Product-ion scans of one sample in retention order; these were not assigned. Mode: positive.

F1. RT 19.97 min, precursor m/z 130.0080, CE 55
# m/e;I(rel)
97.0081;103
88.1126;999
86.0970;33
78.9977;32

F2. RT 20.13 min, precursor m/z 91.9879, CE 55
# m/e;I(rel)
85.2516;907
71.5714;949
66.4931;999
66.2639;812

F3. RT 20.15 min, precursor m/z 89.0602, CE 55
# m/e;I(rel)
69.8126;999
65.6066;893
64.4032;743
52.5105;771

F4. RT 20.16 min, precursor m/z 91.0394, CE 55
# m/e;I(rel)
91.0393;927
89.0024;480
88.0046;999
78.9990;47
65.0393;122
62.0325;52
61.0291;68
59.9310;259
57.9356;588
55.0425;49

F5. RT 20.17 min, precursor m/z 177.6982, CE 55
# m/e;I(rel)
136.7488;690
122.4526;861
122.4441;718
81.5188;685
80.4670;999
68.3143;700
67.0056;798
61.6156;676
55.9907;742
50.3448;680

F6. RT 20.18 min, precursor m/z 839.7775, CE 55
# m/e;I(rel)
463.9145;999
396.5854;918
307.0638;889
198.7191;926
167.2958;757
91.3061;928
89.9196;822
87.7043;756

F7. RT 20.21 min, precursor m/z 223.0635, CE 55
# m/e;I(rel)
214.9858;96
209.0113;999
207.0322;154
196.9748;54
178.9709;157
169.0342;116
155.9743;90
93.0702;118
91.0578;807
73.0474;420

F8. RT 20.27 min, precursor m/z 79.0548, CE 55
# m/e;I(rel)
73.3239;905
67.4998;992
61.6439;999
52.0911;839

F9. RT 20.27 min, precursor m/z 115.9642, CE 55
# m/e;I(rel)
97.0079;396
93.0370;999
92.9485;168
78.9976;71
75.9257;124
75.0267;418
74.9381;415
73.9303;146
57.9356;179
55.0550;124

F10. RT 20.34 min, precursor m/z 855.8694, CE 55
# m/e;I(rel)
828.9857;999
495.2471;905
63.4505;661

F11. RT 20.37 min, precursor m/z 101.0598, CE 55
# m/e;I(rel)
88.9791;946
88.1027;999
72.9089;871
59.9157;793
54.9127;814

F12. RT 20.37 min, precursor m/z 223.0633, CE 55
# m/e;I(rel)
180.8291;839
119.1427;870
91.0577;999
79.0512;853

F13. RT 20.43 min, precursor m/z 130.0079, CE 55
# m/e;I(rel)
116.5214;844
114.0803;932
96.5212;784
92.5198;999
76.5379;813
66.4877;905
63.1707;711
57.2327;752

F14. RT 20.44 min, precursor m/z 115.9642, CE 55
# m/e;I(rel)
97.0079;388
93.0370;999
92.9485;101
81.0008;67
75.9257;51
75.0266;126
74.9381;102
73.9303;67
57.9356;77
55.0551;106

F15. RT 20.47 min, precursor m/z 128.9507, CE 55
# m/e;I(rel)
93.7320;923
83.0265;999
77.0262;902
56.7480;901
55.4128;832

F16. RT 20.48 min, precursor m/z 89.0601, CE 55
# m/e;I(rel)
68.2379;999
57.0331;959

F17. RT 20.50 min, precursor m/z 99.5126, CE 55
# m/e;I(rel)
82.0737;85
81.0704;999
80.0582;31
79.0548;376
57.9356;55
57.0343;63
55.0551;231
53.0395;59

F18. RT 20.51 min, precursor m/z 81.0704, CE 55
# m/e;I(rel)
81.0704;999
79.0549;709
53.0394;79

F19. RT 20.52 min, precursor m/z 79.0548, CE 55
# m/e;I(rel)
79.0548;999
77.0392;41
63.9985;44
61.0115;16
55.0187;16
54.0428;7
53.0395;299
51.0238;24
50.0160;12

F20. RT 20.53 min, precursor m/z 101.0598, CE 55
# m/e;I(rel)
92.7987;999
76.4720;862
58.1682;942
57.2117;960
55.4537;886
54.8282;806
50.2895;848

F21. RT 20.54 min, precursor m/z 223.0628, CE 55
# m/e;I(rel)
214.9854;173
210.0117;77
209.0112;564
196.9748;72
178.9711;91
169.0343;264
93.0703;92
91.0579;999
73.0474;290
55.9353;77

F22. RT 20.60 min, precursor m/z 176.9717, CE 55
# m/e;I(rel)
171.0265;206
139.0182;313
119.0499;150
97.0081;519
93.0370;279
91.0546;164
90.9482;738
88.0219;999
72.9377;539
55.9352;631

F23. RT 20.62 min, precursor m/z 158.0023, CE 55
# m/e;I(rel)
103.0884;888
76.1438;887
75.5115;916
59.1029;871
53.4882;999
51.4233;824
50.6634;881

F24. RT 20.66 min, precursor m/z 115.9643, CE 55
# m/e;I(rel)
97.0079;451
93.0370;999
92.9485;59
78.9976;63
75.0267;270
74.9381;93
73.9304;44
59.0499;67
57.9356;62
55.0551;127

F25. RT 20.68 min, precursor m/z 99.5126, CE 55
# m/e;I(rel)
82.0737;90
81.0704;999
79.0548;264
57.0343;50
55.0551;173
53.0394;30

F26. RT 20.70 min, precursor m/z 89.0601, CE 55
# m/e;I(rel)
79.0000;842
62.1164;729
59.1030;999

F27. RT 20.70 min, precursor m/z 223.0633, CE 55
# m/e;I(rel)
209.0112;154
207.0312;211
178.9710;250
169.0343;88
155.9747;180
114.0733;53
93.0702;202
91.0579;999
73.0475;136
55.9352;141

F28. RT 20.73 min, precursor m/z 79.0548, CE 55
# m/e;I(rel)
79.0548;999
77.0392;43
74.9381;9
63.9985;45
61.0114;17
55.0187;19
54.0427;11
53.0395;340
51.0238;40
50.0160;15

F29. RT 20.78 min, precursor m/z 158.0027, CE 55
# m/e;I(rel)
128.9507;101
125.0026;263
106.9922;149
97.0080;999
90.9481;99
89.9404;73
78.9977;359
72.9378;401
71.9300;82
55.9353;641

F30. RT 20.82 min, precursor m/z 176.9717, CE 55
# m/e;I(rel)
157.0406;999
151.0292;951
99.8531;948
92.0532;882
54.9120;798

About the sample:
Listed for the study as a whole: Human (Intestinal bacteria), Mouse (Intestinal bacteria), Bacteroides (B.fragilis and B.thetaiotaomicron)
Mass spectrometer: Thermo Q-Exactive HF
Treatment: 13C-labelled inulin tracer
Time: 24 h
Material: culture medium supernatant
Method: Fmoc-derivatization-LC-HRMS
Dataset: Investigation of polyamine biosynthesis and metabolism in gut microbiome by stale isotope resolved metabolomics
